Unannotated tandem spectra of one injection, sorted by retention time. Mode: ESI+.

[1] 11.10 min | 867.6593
very strong (over 50%):
867.6596
medium (5 to 20%):
591.2604,592.2614
weak (up to 5%):
128.1115,319.1709,343.1745,355.0545,355.1771,431.3523,531.2386,593.2733,765.5308,796.5278,797.5365,797.6508,811.4860,820.5004,854.7448,863.6288,864.6156,864.6998,865.6345,865.6822

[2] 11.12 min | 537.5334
very strong (over 50%):
282.2645
strong (20 to 50%):
283.2679
medium (5 to 20%):
281.2805,299.2917
weak (up to 5%):
300.2954,537.5320

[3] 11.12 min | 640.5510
very strong (over 50%):
640.5505
strong (20 to 50%):
84.9928,638.5356
medium (5 to 20%):
144.0732,295.1796,297.1914,298.1979,310.2952,355.2173,637.4952
weak (up to 5%):
95.0505,99.0100,101.0376,111.0856,121.0736,133.0724,135.0902,161.1100,177.1397,193.1367,195.1536,267.2509,285.2666,309.3140,327.3239,356.2142,383.2486,593.5975

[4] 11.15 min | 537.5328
very strong (over 50%):
282.2646
strong (20 to 50%):
283.2688
medium (5 to 20%):
281.2812,299.2919
weak (up to 5%):
284.2718,300.2943,537.5317

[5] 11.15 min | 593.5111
very strong (over 50%):
593.5115
strong (20 to 50%):
337.2599
medium (5 to 20%):
210.0911,310.2987,311.3009,338.2623
weak (up to 5%):
109.0708,121.0705,137.0305,179.0836,179.1180,196.0736,212.0681,223.0734,309.3125,319.2161,320.2154,327.3213,328.3299,334.2979,339.2712,356.3884,359.2860,590.4117,590.4880,590.5418,591.3846,591.5618

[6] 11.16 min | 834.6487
very strong (over 50%):
834.6485

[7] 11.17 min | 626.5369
very strong (over 50%):
626.5359
medium (5 to 20%):
84.9927,311.2090,623.0297
weak (up to 5%):
85.0643,95.0520,99.0098,109.0693,121.0712,135.0868,144.0750,191.1572,209.1709,239.2190,255.1456,257.2291,277.1637,283.1728,312.2137,355.0616,370.2858,371.2375,371.2865,541.0088,606.6198,623.5070,624.0355,624.5283

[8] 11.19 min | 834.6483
very strong (over 50%):
834.6487
weak (up to 5%):
831.1118,831.6168

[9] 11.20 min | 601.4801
very strong (over 50%):
601.4803
medium (5 to 20%):
179.1169,598.5266,599.5217
weak (up to 5%):
95.0517,121.0697,137.1042,161.1049,177.1394,180.1227,196.0741,224.1067,255.1035,304.2233,317.2776,359.2834,360.2887,376.2892,378.2950,542.4619,585.5102,597.5209,598.2458

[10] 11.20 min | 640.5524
very strong (over 50%):
640.5524
strong (20 to 50%):
297.1929,638.5360
medium (5 to 20%):
84.9935,177.1428,195.1526,295.1755,619.5079,637.5168
weak (up to 5%):
95.0508,99.0107,109.0672,111.0869,121.0724,123.0879,135.0876,153.1368,161.1094,175.1250,193.1338,267.2515,285.2664,286.2657,298.1988,310.2984,325.2255,383.3593,620.5153

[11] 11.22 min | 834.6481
very strong (over 50%):
834.6482
weak (up to 5%):
226.9335,565.4608,831.1182,831.6194,832.1215,832.6212

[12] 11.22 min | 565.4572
very strong (over 50%):
565.4575
medium (5 to 20%):
309.2046
weak (up to 5%):
95.0506,117.0383,119.0537,123.0881,135.0885,149.1076,159.0902,161.1038,171.0892,173.1116,179.1144,185.1081,264.2520,282.2642,283.2642,303.2131,307.2087,310.2076,311.3037,545.4855,546.4969,562.5300,563.3064,563.3774,563.4546,563.5496

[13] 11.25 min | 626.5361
very strong (over 50%):
626.5356
medium (5 to 20%):
84.9922,99.0098,311.2097,565.4584,623.0308
weak (up to 5%):
95.0529,97.0681,109.0696,121.0720,123.0872,144.0739,174.0933,191.1547,195.1527,209.1709,239.2215,257.2285,309.2072,312.2112,340.2496,370.2891,541.0051,566.4620,567.4682,607.6196,624.0417,624.5195

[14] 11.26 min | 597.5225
very strong (over 50%):
597.5220
medium (5 to 20%):
67.0155,95.0512,179.1219,331.2873,359.2839,377.2983,594.5194
weak (up to 5%):
93.0358,97.0684,109.0682,121.0667,123.0855,124.0912,135.0867,183.0906,203.1600,219.1883,312.3148,321.2339,337.2548,361.2972,362.3024,378.2977,541.4640,594.6730,595.4833,595.5117

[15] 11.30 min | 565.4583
very strong (over 50%):
565.4572
medium (5 to 20%):
264.2536
weak (up to 5%):
93.0363,95.0532,97.0307,107.0542,121.0725,123.0495,133.0743,135.0867,147.0908,149.1052,159.0910,161.1071,163.1218,171.0931,173.1084,175.1225,252.2527,265.2561,282.2646,283.2503,307.1915,309.2074,310.2108,562.5344,563.3658,563.4401

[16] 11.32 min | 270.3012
very strong (over 50%):
270.3008
strong (20 to 50%):
186.1977
medium (5 to 20%):
105.0378,226.2344
weak (up to 5%):
69.0337,147.0863,184.1836,187.1248,187.1995,196.0840,227.2389,268.2539

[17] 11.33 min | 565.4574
very strong (over 50%):
565.4572
strong (20 to 50%):
264.2514,309.2068
medium (5 to 20%):
265.2575,563.4416
weak (up to 5%):
107.0547,109.0703,133.0709,135.0876,147.0869,149.1110,150.1054,158.9392,175.1239,226.9324,252.2535,275.1906,282.2678,284.2821,307.1922,310.2071,310.2991,331.2524,349.2603,499.3523,548.5469,562.3878,563.3603

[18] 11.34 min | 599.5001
very strong (over 50%):
599.5007
medium (5 to 20%):
179.1210,597.4732,597.5284
weak (up to 5%):
109.0681,171.0929,196.0747,322.3077,541.4119,571.5014,572.5187,596.4695,596.5462

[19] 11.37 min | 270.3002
very strong (over 50%):
270.2998
strong (20 to 50%):
186.1988
medium (5 to 20%):
119.0557,187.2001,226.2337
weak (up to 5%):
131.0544,133.0792,184.1843,185.1853,230.1200,268.2444

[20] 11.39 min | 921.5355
very strong (over 50%):
625.2209
strong (20 to 50%):
626.2258,627.2206,643.2316
medium (5 to 20%):
593.1927,628.2251,642.2275,644.2322,645.2325,903.5259,904.5276,905.5231,921.5330
weak (up to 5%):
565.1985,583.2120,594.1918,595.1920,621.2734,622.2776,629.2194,646.2345,906.5220,919.5870,919.6905

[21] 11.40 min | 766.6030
very strong (over 50%):
766.6016
strong (20 to 50%):
482.3223,642.5820
medium (5 to 20%):
358.2986,359.3067,483.3297,643.5853,763.5895,764.5932
weak (up to 5%):
101.0343,104.0749,146.9561,146.9837,158.9377,226.9329,327.1926,360.3062,361.3055,387.2386,389.2591,407.2819,408.2815,484.3202,644.5758,691.5513,692.5596,693.5616,711.4883

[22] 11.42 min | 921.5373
very strong (over 50%):
625.2200
strong (20 to 50%):
621.2682,626.2226,627.2219,643.2280,644.2280,645.2308
medium (5 to 20%):
593.1957,622.2710,623.2704,628.2225,639.2837,640.2852,642.2255,646.2328,900.5785,904.5267,905.5238,917.5837,917.6829,918.5845,919.5943,919.6924,921.5382
weak (up to 5%):
565.1925,594.2095,903.5181,906.5165

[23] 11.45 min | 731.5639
very strong (over 50%):
349.1886,731.5627
medium (5 to 20%):
350.1935,428.3669,728.6034,729.6100
weak (up to 5%):
121.0717,149.1066,351.1941,381.3448,383.3620,429.3691,603.4627,728.5450,729.5592

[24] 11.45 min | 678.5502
very strong (over 50%):
422.2998,678.5484
strong (20 to 50%):
614.5491
medium (5 to 20%):
358.2986,423.3040,615.5514
weak (up to 5%):
136.0466,165.0678,220.1479,331.2505,359.3028,360.3102,361.3159,424.2966,541.4597,616.5573,617.4768,675.5918,676.5465,676.6053

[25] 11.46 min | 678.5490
very strong (over 50%):
422.2998,678.5483
strong (20 to 50%):
614.5491
medium (5 to 20%):
358.2986,359.3024,423.3043,615.5520
weak (up to 5%):
136.0461,165.0654,220.1487,331.2513,360.3141,424.3030,541.4564,616.5513,676.5504

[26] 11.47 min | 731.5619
very strong (over 50%):
349.1881,731.5622
strong (20 to 50%):
350.1923
medium (5 to 20%):
428.3638
weak (up to 5%):
161.1069,351.1965,381.3400,603.4565,728.5955,729.5764

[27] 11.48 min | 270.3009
very strong (over 50%):
270.3008
strong (20 to 50%):
186.1998
medium (5 to 20%):
226.2365
weak (up to 5%):
83.0499,97.0684,156.1484,184.1859,188.2089,213.1424,214.1010,227.2366,254.2320,268.2451

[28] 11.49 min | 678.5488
very strong (over 50%):
422.3000,678.5491
strong (20 to 50%):
358.2989,614.5483
medium (5 to 20%):
423.3037,615.5516
weak (up to 5%):
136.0457,220.1487,331.2529,359.3020,360.3140,424.2993,616.5533

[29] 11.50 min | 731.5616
very strong (over 50%):
349.1888,731.5611
medium (5 to 20%):
350.1924,428.3701,729.6103
weak (up to 5%):
161.1078,381.3430,383.3567,429.3706,603.4576,728.6071

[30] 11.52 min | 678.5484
very strong (over 50%):
422.2999,678.5482
strong (20 to 50%):
358.2987,614.5490
medium (5 to 20%):
423.3021,615.5527
weak (up to 5%):
136.0460,220.1470,359.3013,360.3135,376.3096,424.3001,425.2998,616.5545

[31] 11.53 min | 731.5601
very strong (over 50%):
349.1885,731.5625
strong (20 to 50%):
350.1904
medium (5 to 20%):
147.0899,175.1238,381.3332,428.3635,603.4622,728.5547,728.6025,729.5853
weak (up to 5%):
81.0337,95.0515,97.0708,104.0753,135.0886,149.1058,159.0931,161.1060,191.1612,259.2307,297.2400,322.1545,369.3384,383.3552,384.3625,429.3682,687.4431

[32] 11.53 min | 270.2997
very strong (over 50%):
270.3004
strong (20 to 50%):
186.1985,226.2348
medium (5 to 20%):
187.2020,268.2491
weak (up to 5%):
69.0325,102.0951,121.0576,124.0603,133.0709,184.1869,227.2289,254.2317,256.2412

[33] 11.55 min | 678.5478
very strong (over 50%):
422.2985,678.5485
strong (20 to 50%):
358.2990,614.5486
medium (5 to 20%):
359.3022,423.3024,615.5509
weak (up to 5%):
136.0463,150.0623,360.3128,424.2991,425.2976,616.5573,676.5502

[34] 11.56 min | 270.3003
very strong (over 50%):
270.2997
strong (20 to 50%):
186.1991
medium (5 to 20%):
187.2019,226.2346,227.2362
weak (up to 5%):
83.0495,105.0373,114.0937,121.0743,152.9760,184.1858,226.1630,254.2333

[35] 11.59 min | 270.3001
very strong (over 50%):
270.3008
strong (20 to 50%):
186.1995,226.2352
weak (up to 5%):
100.0782,142.1326,143.0612,145.0728,184.1835,187.1994,229.1116,268.2445

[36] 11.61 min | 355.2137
very strong (over 50%):
355.2115
medium (5 to 20%):
91.0191,102.0412,123.0194,300.3140,353.1228

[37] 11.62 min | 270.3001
very strong (over 50%):
270.3001
strong (20 to 50%):
186.1992,226.2354
medium (5 to 20%):
114.0969,227.2388
weak (up to 5%):
97.0691,184.1859,254.2359,256.2488,268.2471

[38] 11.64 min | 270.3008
very strong (over 50%):
270.3011
strong (20 to 50%):
186.1995
medium (5 to 20%):
187.2019,226.2343
weak (up to 5%):
83.0498,102.0946,106.0592,119.0505,128.1122,159.0915,227.2392,254.2346

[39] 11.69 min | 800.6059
very strong (over 50%):
800.6055
medium (5 to 20%):
104.0747,132.0725,184.0505,797.6319,798.5992
weak (up to 5%):
178.0825,237.0559,371.2487,387.2648,389.2527,395.1504,433.2853,472.3593,514.4405,545.3627,603.4464,639.5397,717.7153,731.5574,733.6003,738.5065,739.4896,780.0153,785.6382,796.5444,797.5305,798.5410

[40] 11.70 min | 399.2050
very strong (over 50%):
399.2051
weak (up to 5%):
339.1788,341.1958,379.3102,397.1870

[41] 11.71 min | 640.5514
very strong (over 50%):
640.5504
strong (20 to 50%):
297.1934,638.5391
medium (5 to 20%):
84.9922,177.1394,195.1533
weak (up to 5%):
81.0362,85.0655,95.0516,97.0664,109.0687,125.0675,135.0877,144.0756,149.1067,151.1208,161.1065,175.1243,178.1432,241.1215,267.2544,285.2693,295.1729,298.1960,356.2831,383.3565,439.4237,637.5279

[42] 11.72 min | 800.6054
very strong (over 50%):
800.6057
medium (5 to 20%):
104.0738,132.0740,797.5331
weak (up to 5%):
133.0753,173.1301,178.0811,184.0502,291.1387,371.2394,381.2290,433.3024,503.2727,603.4620,604.4612,737.4997,738.5109,739.5032,797.6307,797.7112,798.5983,798.6583

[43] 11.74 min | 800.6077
very strong (over 50%):
800.6057
medium (5 to 20%):
104.0745,132.0724,797.6371
weak (up to 5%):
86.0612,105.0764,138.0759,184.0531,186.0540,237.0549,338.1907,355.1743,371.2412,389.2592,428.3733,433.2915,466.1724,603.4564,617.4998,660.4713,660.9733,737.5023,738.4968,796.5302,797.5344,797.7079,798.5297,798.6235

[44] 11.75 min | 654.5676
very strong (over 50%):
652.5500,654.5662
strong (20 to 50%):
84.9925
medium (5 to 20%):
109.0686,165.1356,207.1549,237.2030,339.2432,651.5428
weak (up to 5%):
81.0344,95.0508,107.0545,121.0691,137.1048,144.0721,149.1058,189.1404,219.1907,239.2199,269.1616,285.2678,323.1344,340.2490,355.2177,355.2585,399.3257,591.4927,640.5209

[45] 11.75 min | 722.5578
very strong (over 50%):
722.5601
medium (5 to 20%):
104.0748,132.0733,685.4456
weak (up to 5%):
90.9412,128.1164,147.0930,178.0803,311.1413,317.1588,349.1917,370.3428,371.2138,383.3618,466.3126,490.3701,495.2594,667.5020,667.5475,686.4424,719.5397,719.6045,720.5358

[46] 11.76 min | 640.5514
very strong (over 50%):
640.5518
strong (20 to 50%):
297.1927,638.5352
medium (5 to 20%):
84.9930,195.1519
weak (up to 5%):
83.0496,85.9981,97.0669,99.0097,107.0521,111.0499,111.0869,123.0878,135.0881,137.1042,144.0744,177.1401,249.2423,261.0905,267.2520,285.2641,286.2665,295.1761,296.1757,298.1952,356.2731,383.3617,624.5394

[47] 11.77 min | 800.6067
very strong (over 50%):
800.6069
medium (5 to 20%):
104.0742,132.0717,184.0513,798.5886
weak (up to 5%):
105.0770,178.0846,185.0573,355.1781,356.1851,371.2521,383.3566,387.2390,389.2571,415.2792,429.3632,501.3893,524.2396,599.4465,603.4628,702.5588,715.5339,729.5494,738.5192,785.5840,797.5369,797.6360,798.6563

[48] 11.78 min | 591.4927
very strong (over 50%):
591.4922
strong (20 to 50%):
335.2443,363.2754
medium (5 to 20%):
331.2527,336.2472,349.2639,364.2778,574.5251,588.5547,589.4039
weak (up to 5%):
97.0668,133.0727,161.1046,179.1141,187.1253,226.9326,251.1919,275.2171,293.1922,303.2592,310.2966,321.2334,356.3836,531.2581,573.5181,588.4456,589.1693,589.5487

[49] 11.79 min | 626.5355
very strong (over 50%):
626.5354
strong (20 to 50%):
84.9927
medium (5 to 20%):
99.0101,144.0742,311.2089,623.0355
weak (up to 5%):
85.9946,90.9426,95.0506,97.0306,109.0696,121.0728,149.1102,191.1583,192.1623,209.1668,239.2184,257.2266,283.1725,312.2162,343.2126,370.2885,377.2245,541.0064,623.3719,623.4931,624.0275,624.5137

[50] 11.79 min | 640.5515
very strong (over 50%):
640.5502
strong (20 to 50%):
297.1929
medium (5 to 20%):
84.9927,144.0729,177.1396,195.1522,638.5388
weak (up to 5%):
95.0511,97.0672,125.1043,135.0909,139.0851,145.0755,151.1204,175.1240,193.1374,261.0874,267.2519,285.2637,295.1767,296.1791,298.1926,356.2721,357.2163,383.3551,437.1866,637.5422,638.6083

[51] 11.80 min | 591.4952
very strong (over 50%):
591.4935
strong (20 to 50%):
335.2454
medium (5 to 20%):
336.2505,363.2782,588.5562
weak (up to 5%):
112.0833,149.0675,179.1268,223.1544,279.2114,303.2128,310.3016,320.2309,321.2291,331.2539,338.2646,347.2444,349.2632,350.2632,356.3790,364.2781,517.4476,573.5192,574.5297,588.4587,589.2919,589.4057,589.5460

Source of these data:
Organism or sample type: Sarcophyton glaucum
Mass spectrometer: maXis
Preparation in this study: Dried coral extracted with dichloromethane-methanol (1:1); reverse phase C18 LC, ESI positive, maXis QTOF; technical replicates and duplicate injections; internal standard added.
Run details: latitude and longitude as deposited: 7.08 N, 134.26 E; extract: dichloromethane-methanol (1:1); method: C18 reverse phase, ESI positive, maXis; setting: Turtle Cove; strain: S. glaucum clade D; material: soft coral crude extract
Dataset: Sarcophyton coral samples from Palau
Keywords: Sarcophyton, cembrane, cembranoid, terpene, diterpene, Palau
